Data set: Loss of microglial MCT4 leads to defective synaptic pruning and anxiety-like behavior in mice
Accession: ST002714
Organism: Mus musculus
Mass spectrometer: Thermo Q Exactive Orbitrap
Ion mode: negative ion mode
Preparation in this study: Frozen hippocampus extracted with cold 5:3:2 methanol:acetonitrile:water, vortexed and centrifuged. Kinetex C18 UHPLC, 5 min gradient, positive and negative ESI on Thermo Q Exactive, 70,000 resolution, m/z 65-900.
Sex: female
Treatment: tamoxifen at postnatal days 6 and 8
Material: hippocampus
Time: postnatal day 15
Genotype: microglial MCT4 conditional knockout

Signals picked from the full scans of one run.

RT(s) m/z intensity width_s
229 118.925 2.1e5 20
230 116.932 4.1e5 4
231 274.879 2.1e5 12
231 194.905 2.3e6 24
231 195.905 3.5e5 24
231 192.910 1.2e5 24
232 96.968 2.1e6 6
232 254.900 1.5e5 10
232 95.979 1.3e5 38
232 154.974 1.2e5 10
233 78.957 4.7e5 5
233 94.979 2.5e6 12
234 134.893 6.1e6 5
234 96.968 2.1e6 12
234 136.890 2.1e6 5
234 78.957 4.8e5 3
234 294.831 1.1e6 15
234 239.077 4.8e5 13
234 299.098 1.3e5 13
234 214.858 1.2e5 16
235 196.894 3.6e5 11
235 292.836 1.1e5 15
235 216.853 1.2e6 17
235 162.892 5.0e5 11
235 174.040 4.0e5 22
235 156.894 3.1e5 9
236 217.853 2.8e5 16
236 140.985 1.3e5 7
236 347.039 1.3e5 17
236 133.013 1.1e5 19
236 174.946 2.6e5 18
236 140.010 1.9e5 17
236 296.820 1.6e5 9
236 146.045 1.4e5 26
237 155.000 7.1e5 3
237 78.957 4.4e5 2
238 156.894 3.1e5 3
238 91.029 1.6e5 14
239 78.957 3.5e5 10
241 160.891 3.8e5 51
241 156.894 3.2e5 2
241 161.893 2.1e5 51
243 94.979 2.1e6 7
243 162.892 5.5e5 17
243 159.893 3.6e5 41
243 156.894 3.3e5 2
243 164.894 2.2e5 51
243 158.892 2.1e5 16
243 140.985 1.9e5 2
243 273.966 1.1e5 18
247 340.795 1.4e5 10
249 94.979 1.9e6 15
249 83.023 4.4e5 9
249 106.040 4.1e5 18
249 140.985 2.1e5 46
249 238.869 1.2e5 47
249 237.871 1.1e5 47
249 240.870 1.7e5 47
249 234.872 1.1e5 47
250 272.883 1.5e5 34
250 134.972 1.1e5 3
252 141.016 8.9e5 10
252 127.000 7.1e5 10
252 112.984 5.4e5 10
252 84.989 2.3e5 11
252 99.005 1.6e5 10
252 176.983 1.2e5 19
254 83.023 6.0e5 7
254 134.972 1.4e5 8
254 156.894 3.2e5 13
254 158.892 2.0e5 29
254 109.039 1.6e5 23
256 83.023 5.9e5 6
262 116.927 1.1e6 6
263 83.023 5.8e5 6
263 94.979 1.7e6 3
263 134.972 1.2e5 11
264 156.894 2.7e5 21
270 116.927 1.1e6 5
270 155.000 4.2e5 5
270 83.023 6.4e5 5
270 159.893 2.6e5 18
270 117.927 1.7e5 18
272 94.979 1.8e6 5
272 155.000 4.0e5 5
275 141.016 2.6e5 2
275 117.927 1.3e5 5
278 94.979 1.8e6 4
278 116.927 1.0e6 4
278 83.023 5.9e5 10
278 141.016 2.6e5 15
279 94.979 1.4e6 2
280 116.927 9.8e5 6
280 162.892 2.6e5 4
280 117.927 1.4e5 8
281 155.000 3.4e5 4
285 98.023 1.1e5 8
286 94.979 1.8e6 3
287 83.023 6.0e5 5
288 94.979 1.7e6 5
292 83.023 5.8e5 7
292 94.979 1.6e6 4
294 141.016 2.2e5 4
294 84.989 1.1e5 4
